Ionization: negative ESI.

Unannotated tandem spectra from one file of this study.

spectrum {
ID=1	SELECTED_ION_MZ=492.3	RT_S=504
Ion m/z|Height
122.8|3
159.0|3
183.0|2
281.1|2
293.2|2
309.2|2
327.1|3
355.2|3
399.1|2
411.2|5
427.2|3
433.3|3
455.2|2
473.3|2
483.2|4
483.3|2
492.3|100
}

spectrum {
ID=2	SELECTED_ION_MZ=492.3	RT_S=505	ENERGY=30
Ion m/z|Height
64.4|18
66.3|15
67.7|15
91.3|18
104.1|14
107.4|16
112.7|16
113.5|14
117.4|20
140.4|16
209.5|16
277.7|16
297.2|17
303.5|35
434.3|100
}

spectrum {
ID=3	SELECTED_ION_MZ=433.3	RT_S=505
Ion m/z|Height
122.8|52
159.0|60
183.0|41
277.2|42
281.1|45
327.1|62
355.2|69
399.1|37
411.2|100
427.2|63
427.2|36
433.3|71
}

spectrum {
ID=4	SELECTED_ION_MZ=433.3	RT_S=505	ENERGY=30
Ion m/z|Height
61.7|1
64.8|1
69.5|1
101.6|1
102.0|1
105.8|1
106.3|1
110.8|1
111.1|1
128.4|1
149.2|1
179.5|1
180.8|1
187.0|1
187.3|1
192.1|1
220.6|1
223.7|1
228.9|2
303.5|3
303.5|5
339.8|1
375.2|4
391.2|4
417.2|2
433.3|100
}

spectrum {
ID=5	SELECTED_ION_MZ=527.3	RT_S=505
Ion m/z|Height
527.3|100
}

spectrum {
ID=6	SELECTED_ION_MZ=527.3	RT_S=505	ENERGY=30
Ion m/z|Height
63.6|30
64.5|31
67.1|29
67.2|31
69.8|28
75.7|28
87.2|30
99.0|26
99.0|27
100.3|31
107.8|33
114.3|28
142.8|24
157.0|28
163.3|33
186.5|28
209.2|62
209.2|77
235.4|29
303.5|46
303.5|100
303.5|85
303.5|45
341.7|27
370.4|29
466.1|34
509.2|32
}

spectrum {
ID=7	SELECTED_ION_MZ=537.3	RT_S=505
Ion m/z|Height
537.3|100
}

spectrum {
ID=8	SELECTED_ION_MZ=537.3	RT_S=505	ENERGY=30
Ion m/z|Height
53.9|63
55.4|71
55.6|61
55.7|65
58.9|58
59.9|66
60.1|73
64.6|67
67.4|67
69.7|62
73.3|63
76.0|72
77.8|64
80.2|63
85.9|62
122.3|68
130.2|68
163.3|77
185.0|57
275.9|65
303.5|84
303.5|100
307.1|62
423.1|71
430.9|59
478.9|71
488.5|69
522.8|65
}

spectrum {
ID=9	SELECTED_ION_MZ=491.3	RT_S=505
Ion m/z|Height
491.3|100
}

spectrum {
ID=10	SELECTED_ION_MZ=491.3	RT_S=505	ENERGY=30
Ion m/z|Height
55.5|2
59.6|3
66.7|2
66.8|2
67.4|2
69.2|2
70.2|2
75.4|2
84.8|2
89.6|2
114.9|2
124.6|2
140.9|2
175.1|4
180.6|2
221.9|2
252.1|2
275.1|2
283.8|2
303.5|8
303.5|4
316.6|2
375.2|4
414.3|2
433.2|4
433.3|100
439.1|2
491.3|5
}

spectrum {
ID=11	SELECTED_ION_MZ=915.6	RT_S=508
Ion m/z|Height
915.6|100
}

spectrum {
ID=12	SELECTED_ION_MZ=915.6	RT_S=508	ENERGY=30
Ion m/z|Height
65.0|25
69.0|34
71.5|25
79.6|26
80.8|25
83.0|36
113.0|50
140.8|26
167.3|26
199.4|26
203.0|27
205.2|32
218.3|24
277.2|100
303.5|39
303.5|43
303.5|29
303.5|33
389.2|37
449.9|25
496.2|25
590.5|25
600.8|28
674.7|26
775.5|24
796.8|26
915.6|55
915.6|95
}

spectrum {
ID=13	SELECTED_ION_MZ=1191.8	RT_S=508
Ion m/z|Height
159.0|100
183.0|34
281.1|36
309.2|31
327.1|40
355.2|52
411.2|68
427.2|57
483.2|65
483.3|32
511.3|71
555.3|43
567.3|55
583.3|36
609.6|83
610.6|31
639.4|82
640.4|36
655.3|65
656.3|33
683.3|52
711.4|46
842.7|41
915.6|98
916.6|67
961.6|33
969.6|41
1191.8|51
}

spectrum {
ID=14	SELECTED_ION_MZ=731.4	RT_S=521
Ion m/z|Height
159.0|48
281.1|45
327.1|46
355.2|67
399.2|48
411.2|88
427.2|81
427.2|53
455.2|50
473.3|57
483.2|82
483.3|57
499.2|49
501.2|54
511.3|99
527.2|46
555.3|67
557.3|51
567.3|70
583.3|48
627.3|46
639.4|74
655.3|63
683.3|100
684.3|55
711.4|86
712.4|42
731.4|45
}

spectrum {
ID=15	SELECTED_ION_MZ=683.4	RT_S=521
Ion m/z|Height
683.4|100
}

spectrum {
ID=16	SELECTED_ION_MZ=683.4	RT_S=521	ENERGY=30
Ion m/z|Height
50.7|15
61.8|14
69.0|15
69.0|15
89.0|32
91.8|14
95.3|15
115.2|16
120.6|16
144.6|14
209.2|18
223.3|15
223.3|16
272.1|14
297.0|15
302.0|14
303.5|28
303.5|30
303.5|42
303.5|62
303.5|42
438.9|15
456.8|14
479.2|43
587.3|15
593.3|60
652.7|16
683.3|100
}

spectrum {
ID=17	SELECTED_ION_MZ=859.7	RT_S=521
Ion m/z|Height
859.7|100
}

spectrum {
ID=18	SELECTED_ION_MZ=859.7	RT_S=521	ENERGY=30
Ion m/z|Height
61.1|10
69.0|22
70.1|10
79.0|100
95.5|10
95.5|10
113.0|22
125.6|10
137.0|10
168.0|67
209.2|16
303.5|11
303.5|20
303.5|15
303.5|12
303.5|58
303.5|62
303.5|73
303.5|46
303.5|33
303.5|15
482.3|10
517.2|10
523.5|11
642.1|11
799.7|17
799.7|33
799.7|42
}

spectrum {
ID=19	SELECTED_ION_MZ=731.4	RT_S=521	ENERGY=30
Ion m/z|Height
55.5|63
60.5|63
61.5|65
69.0|65
72.2|70
86.2|72
102.1|69
111.8|76
111.9|69
116.0|71
157.0|69
165.4|71
170.4|76
183.2|69
191.1|65
204.4|64
303.5|76
303.5|72
349.5|68
357.5|64
360.6|65
373.9|65
408.8|65
438.0|71
449.6|66
463.4|65
485.0|63
677.4|100
}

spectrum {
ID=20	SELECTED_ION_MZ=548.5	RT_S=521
Ion m/z|Height
134.9|34
159.0|100
183.0|19
191.1|21
277.2|23
281.1|25
293.2|32
309.2|21
327.1|28
355.2|38
381.2|18
399.1|26
399.2|30
411.2|51
427.2|49
427.2|37
455.2|31
471.2|26
473.3|37
483.2|44
483.3|32
499.2|32
501.2|19
511.3|58
512.3|21
527.2|27
538.5|18
548.5|30
}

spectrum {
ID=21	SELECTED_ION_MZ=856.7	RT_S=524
Ion m/z|Height
856.7|100
}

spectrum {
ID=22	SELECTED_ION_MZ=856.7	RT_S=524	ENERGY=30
Ion m/z|Height
61.0|12
71.0|35
71.5|14
88.6|12
89.0|34
89.0|13
101.0|35
113.0|20
119.0|19
129.0|14
134.8|15
198.4|13
271.6|13
301.1|13
303.5|100
303.5|16
303.5|20
303.5|36
337.9|13
347.5|13
377.7|13
392.4|15
479.5|13
529.0|14
622.2|14
730.6|15
750.4|13
810.7|62
}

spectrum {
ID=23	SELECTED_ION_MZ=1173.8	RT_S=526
Ion m/z|Height
1173.8|100
}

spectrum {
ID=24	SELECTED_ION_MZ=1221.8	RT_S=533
Ion m/z|Height
1221.8|100
}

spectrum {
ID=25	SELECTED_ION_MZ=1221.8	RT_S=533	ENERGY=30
Ion m/z|Height
93.3|29
94.5|29
98.6|30
107.8|38
122.6|30
122.6|35
145.5|29
175.7|29
205.2|75
238.0|29
275.3|30
299.4|29
303.5|56
303.5|35
303.5|56
303.5|100
308.4|30
331.0|29
454.2|29
468.3|34
521.3|52
737.7|35
876.0|34
957.6|31
969.2|30
1150.8|30
1175.8|94
1182.2|31
}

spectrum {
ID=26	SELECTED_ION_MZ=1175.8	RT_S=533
Ion m/z|Height
1175.8|100
}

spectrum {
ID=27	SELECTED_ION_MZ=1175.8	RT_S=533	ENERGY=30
Ion m/z|Height
83.0|50
130.6|5
171.1|3
205.2|61
213.1|4
231.2|3
259.2|6
277.2|21
303.1|11
303.5|8
303.5|4
303.5|12
303.5|4
303.5|4
303.5|11
303.5|12
389.2|8
479.3|9
521.3|37
533.3|5
607.4|3
697.4|4
697.4|4
739.4|19
957.6|9
1092.0|3
1169.0|3
1175.8|100
}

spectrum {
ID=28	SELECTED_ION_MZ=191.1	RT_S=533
Ion m/z|Height
159.0|100
183.0|45
191.1|51
}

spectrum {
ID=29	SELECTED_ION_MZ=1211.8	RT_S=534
Ion m/z|Height
1211.8|100
}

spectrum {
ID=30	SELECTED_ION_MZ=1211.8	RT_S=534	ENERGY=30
Ion m/z|Height
83.9|26
84.8|26
85.8|34
86.5|28
105.6|30
107.8|33
109.8|29
110.6|28
146.1|29
170.0|30
205.2|52
242.5|28
249.2|30
294.8|30
362.8|34
364.0|37
430.1|31
500.4|33
760.7|35
940.3|32
1175.8|100
}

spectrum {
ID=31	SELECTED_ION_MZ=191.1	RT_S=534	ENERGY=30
Ion m/z|Height
51.4|16
52.9|16
56.5|16
57.6|15
58.7|16
61.0|13
62.0|15
63.9|15
68.7|16
68.8|16
69.0|17
91.5|17
95.5|17
96.4|16
102.9|15
106.0|14
107.5|16
110.8|15
115.0|15
129.6|18
134.2|15
143.0|24
144.9|29
146.1|17
148.7|15
163.3|16
171.0|30
191.1|100
}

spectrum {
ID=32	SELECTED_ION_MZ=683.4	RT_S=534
Ion m/z|Height
134.9|48
159.0|99
281.1|48
293.2|55
309.2|42
327.1|54
355.2|76
399.1|47
399.2|60
411.2|96
427.2|87
427.2|59
455.2|52
471.2|45
473.3|53
483.2|88
483.3|61
499.2|58
501.2|41
511.3|100
527.2|45
555.3|66
567.3|73
583.3|50
627.3|45
639.4|51
655.3|46
683.3|95
}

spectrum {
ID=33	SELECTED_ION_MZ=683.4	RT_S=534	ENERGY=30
Ion m/z|Height
54.7|12
59.7|12
62.1|13
64.0|12
66.0|12
69.8|12
71.5|13
71.5|14
78.9|12
89.0|21
128.8|13
135.0|12
152.5|12
166.7|12
240.1|12
303.5|25
303.5|18
303.5|21
303.5|55
386.3|12
472.2|12
479.2|29
479.2|20
586.3|11
587.7|13
593.3|61
636.6|13
683.3|100
}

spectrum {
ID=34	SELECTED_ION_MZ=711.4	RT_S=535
Ion m/z|Height
134.9|53
159.0|100
281.1|29
293.2|37
327.1|33
355.2|49
399.2|36
411.2|59
427.2|55
427.2|39
455.2|35
471.2|33
473.3|41
483.2|57
483.3|40
499.2|38
511.3|70
527.2|31
555.3|47
557.3|29
567.3|53
583.3|35
627.3|30
639.4|37
655.3|33
683.3|65
684.3|38
711.4|72
}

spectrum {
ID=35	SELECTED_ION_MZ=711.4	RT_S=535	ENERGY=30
Ion m/z|Height
61.3|16
62.3|12
71.5|13
74.9|12
87.0|13
89.0|17
107.8|14
119.7|13
144.6|13
150.6|13
163.1|12
189.4|12
218.9|13
232.1|15
279.2|13
303.5|37
303.5|100
303.5|13
303.5|23
507.2|14
507.2|17
507.3|13
563.2|12
606.3|13
621.3|46
659.4|15
669.3|14
711.4|80
}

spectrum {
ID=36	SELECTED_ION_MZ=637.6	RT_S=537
Ion m/z|Height
637.6|100
}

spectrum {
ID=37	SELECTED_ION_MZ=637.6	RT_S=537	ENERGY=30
Ion m/z|Height
61.7|31
66.5|30
68.1|29
85.2|34
107.8|31
107.8|32
166.7|29
172.2|31
211.2|28
252.5|29
292.0|29
303.5|100
303.5|50
303.5|55
303.5|58
303.5|68
309.5|30
329.1|31
338.6|30
373.2|31
373.9|30
383.1|30
441.6|29
475.5|29
483.0|29
509.0|29
588.1|29
591.6|32
}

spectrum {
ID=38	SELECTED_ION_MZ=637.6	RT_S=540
Ion m/z|Height
637.6|100
}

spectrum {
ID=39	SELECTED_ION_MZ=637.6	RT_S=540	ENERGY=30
Ion m/z|Height
65.9|12
65.9|12
66.0|15
66.4|17
68.6|12
74.1|12
89.0|13
91.1|13
93.8|13
95.5|14
113.0|12
117.7|12
119.5|13
204.0|12
209.5|12
225.7|14
269.0|15
303.5|21
303.5|46
303.5|74
303.5|100
303.5|44
303.5|44
303.5|33
329.7|12
466.2|12
477.5|12
484.8|12
}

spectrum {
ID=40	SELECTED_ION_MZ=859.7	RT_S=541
Ion m/z|Height
859.7|100
}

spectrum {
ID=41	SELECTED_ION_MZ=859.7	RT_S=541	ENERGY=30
Ion m/z|Height
62.6|16
65.6|14
70.9|15
71.3|15
71.3|15
71.4|15
74.3|15
76.4|15
79.0|75
113.0|25
135.7|15
141.4|13
163.3|14
168.0|35
206.5|16
263.3|14
266.4|15
303.5|35
303.5|100
303.5|94
303.5|42
320.7|14
354.0|14
363.3|14
410.2|15
799.7|19
799.7|23
841.4|17
}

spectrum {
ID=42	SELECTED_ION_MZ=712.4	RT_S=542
Ion m/z|Height
159.0|13
277.2|9
293.2|8
355.2|11
411.2|21
427.2|14
455.2|9
473.3|12
483.2|17
511.3|23
512.3|8
527.2|9
540.5|98
541.5|39
542.5|30
543.5|12
550.5|100
551.5|37
555.3|13
567.3|22
567.5|13
568.3|9
583.3|9
639.4|11
655.3|9
683.3|21
684.3|11
712.4|17
}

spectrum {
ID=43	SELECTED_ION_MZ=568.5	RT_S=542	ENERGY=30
Ion m/z|Height
60.7|14
62.0|38
63.2|14
65.9|20
70.2|14
70.9|15
71.6|14
71.9|15
81.9|15
84.9|14
85.2|16
86.1|15
88.3|15
130.8|15
140.6|18
150.6|14
160.0|16
160.2|15
161.2|15
190.3|14
191.6|18
248.7|16
303.5|82
303.5|38
308.2|16
361.0|15
522.3|100
564.9|16
}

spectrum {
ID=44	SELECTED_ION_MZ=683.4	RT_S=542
Ion m/z|Height
683.4|100
}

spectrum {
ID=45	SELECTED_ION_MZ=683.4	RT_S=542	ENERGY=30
Ion m/z|Height
56.6|9
63.6|11
66.0|10
68.6|10
68.9|9
89.0|18
122.6|9
163.2|10
163.3|9
170.0|12
303.5|30
303.5|48
303.5|9
303.5|60
303.5|48
303.5|11
303.5|26
303.5|15
359.3|10
447.7|9
475.5|10
476.9|10
479.2|21
499.0|10
574.1|10
593.3|30
638.5|11
683.3|100
}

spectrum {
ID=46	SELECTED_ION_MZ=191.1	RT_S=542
Ion m/z|Height
132.9|100
134.9|60
159.0|99
183.0|59
191.1|84
}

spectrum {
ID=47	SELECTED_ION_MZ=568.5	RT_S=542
Ion m/z|Height
159.0|7
277.2|6
281.1|6
293.2|6
309.2|6
327.1|7
355.2|11
381.2|6
399.1|6
411.2|16
427.2|11
455.2|8
473.3|9
483.2|13
483.3|6
499.2|6
511.3|18
512.3|7
527.2|7
540.5|91
541.5|35
542.5|29
543.5|11
550.5|100
551.5|41
552.5|8
555.3|9
568.3|6
}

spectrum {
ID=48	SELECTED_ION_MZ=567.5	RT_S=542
Ion m/z|Height
567.5|100
}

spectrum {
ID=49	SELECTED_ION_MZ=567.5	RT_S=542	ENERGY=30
Ion m/z|Height
62.0|75
64.0|9
66.3|9
69.0|11
71.5|8
73.0|9
95.5|8
95.5|9
99.2|8
116.4|8
122.6|9
140.8|8
237.9|9
271.2|8
299.0|8
303.5|17
303.5|36
303.5|8
303.5|53
303.5|48
303.5|39
303.5|23
303.5|15
495.7|8
513.0|8
517.2|9
521.3|100
547.9|8
}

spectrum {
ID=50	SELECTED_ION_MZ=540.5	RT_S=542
Ion m/z|Height
540.5|100
}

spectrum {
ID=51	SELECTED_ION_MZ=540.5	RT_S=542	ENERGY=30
Ion m/z|Height
51.9|14
63.4|15
66.7|13
71.5|15
72.2|13
76.4|17
84.4|14
106.0|14
107.8|14
132.8|15
139.2|17
161.7|14
186.2|13
209.2|12
281.3|14
293.8|12
303.5|16
303.5|23
303.5|14
303.5|26
303.5|100
303.5|17
310.1|9
336.4|11
350.3|12
355.3|16
442.4|10
478.3|13
}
